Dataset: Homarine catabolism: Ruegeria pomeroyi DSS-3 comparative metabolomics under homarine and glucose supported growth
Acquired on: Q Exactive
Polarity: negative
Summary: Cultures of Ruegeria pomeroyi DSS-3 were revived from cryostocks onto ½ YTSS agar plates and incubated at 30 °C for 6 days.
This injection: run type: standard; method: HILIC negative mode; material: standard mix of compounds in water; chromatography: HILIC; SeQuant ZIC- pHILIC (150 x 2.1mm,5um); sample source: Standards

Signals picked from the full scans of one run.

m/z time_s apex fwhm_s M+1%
228.932 985 5.8e4 129 -
225.089 985 3.5e4 11 -
283.630 985 3.5e4 8 -
152.035 985 3.5e4 9 -
93.033 989 1.4e5 29 -
96.976 990 2.3e5 55 -
61.003 990 6.6e4 18 -
214.080 993 1.2e5 69 -
199.170 993 5.9e4 90 -
156.996 993 5.7e4 12 -
69.008 994 5.0e4 41 -
123.901 994 3.8e4 32 -
84.019 994 3.2e4 11 -
193.072 994 3.2e4 20 -
116.024 995 5.9e4 10 -
82.960 995 3.5e4 7 -
181.958 996 3.0e4 10 -
68.994 997 3.9e4 9 -
88.987 997 3.6e4 23 -
114.933 998 3.9e4 11 -
61.017 999 3.0e5 5 -
226.851 999 4.8e4 160 -
188.954 999 3.8e4 34 -
61.001 1000 1.5e5 8 -
118.022 1000 3.8e4 10 -
221.154 1000 3.4e4 5 -
61.017 1003 2.0e5 7 -
101.034 1003 3.4e4 16 -
239.140 1003 3.1e4 9 -
136.051 1004 3.3e5 6 -
92.024 1004 2.8e5 10 -
134.035 1004 2.6e5 8 -
122.035 1004 2.2e5 10 -
131.035 1004 2.0e5 17 -
130.040 1004 2.0e5 10 -
66.009 1004 1.8e5 5 -
95.024 1004 1.8e5 8 -
107.043 1004 1.7e5 14 -
175.062 1004 1.4e5 9 -
133.051 1004 1.4e5 10 -
111.019 1004 1.2e5 5 -
108.019 1004 1.1e5 13 -
137.035 1004 1.1e5 10 -
149.046 1004 1.1e5 9 -
189.078 1004 1.0e5 7 -
172.062 1004 6.8e4 16 -
67.029 1004 6.3e4 114 -
119.060 1004 6.0e4 19 -
165.077 1004 5.3e4 20 -
150.030 1004 4.9e4 19 -
139.050 1004 4.7e4 28 -
193.072 1004 4.3e4 7 -
216.089 1004 4.2e4 10 -
201.078 1004 4.1e4 14 -
184.062 1004 3.8e4 24 -
185.082 1004 3.6e4 9 -
227.057 1004 3.2e4 22 -
68.013 1005 3.2e5 9 -
150.066 1005 2.0e5 9 -
65.997 1005 1.5e5 7 -
125.035 1005 1.3e5 6 -
111.055 1005 1.2e5 9 -
166.061 1005 6.0e4 16 -
157.011 1005 5.4e4 67 -
140.046 1005 5.0e4 13 -
112.039 1005 4.9e4 22 -
161.082 1005 4.5e4 4 -
116.034 1005 4.4e4 15 -
183.067 1005 4.4e4 19 -
89.013 1005 3.9e4 13 -
72.992 1005 3.9e4 10 -
123.963 1005 3.8e4 22 -
191.093 1005 3.6e4 9 -
204.913 1005 3.3e4 8 -
129.055 1010 3.7e4 38 -
200.094 1010 3.3e4 12 -
178.061 1010 3.2e4 7 -
134.960 1011 4.0e4 24 -
84.989 1012 3.4e4 41 -
180.957 1014 1.3e5 128 -
61.014 1014 6.0e4 12 -
61.026 1014 5.5e4 24 -
98.035 1014 3.6e4 6 -
112.014 1014 3.5e4 22 -
75.993 1015 7.1e4 63 -
198.954 1015 3.5e4 9 -
152.034 1015 3.3e4 6 -
123.918 1015 3.2e4 11 -
85.039 1016 3.7e4 32 -
152.917 1016 3.2e4 7 -
61.017 1018 2.5e5 5 -
115.006 1018 3.1e4 21 -
61.017 1019 2.6e5 7 -
122.035 1019 2.1e5 8 -
69.008 1019 6.2e4 26 -
89.013 1019 3.3e4 18 -
172.976 1020 4.8e4 40 -
129.055 1021 4.1e4 26 -
210.078 1021 3.1e4 6 -
101.034 1022 3.8e4 11 -
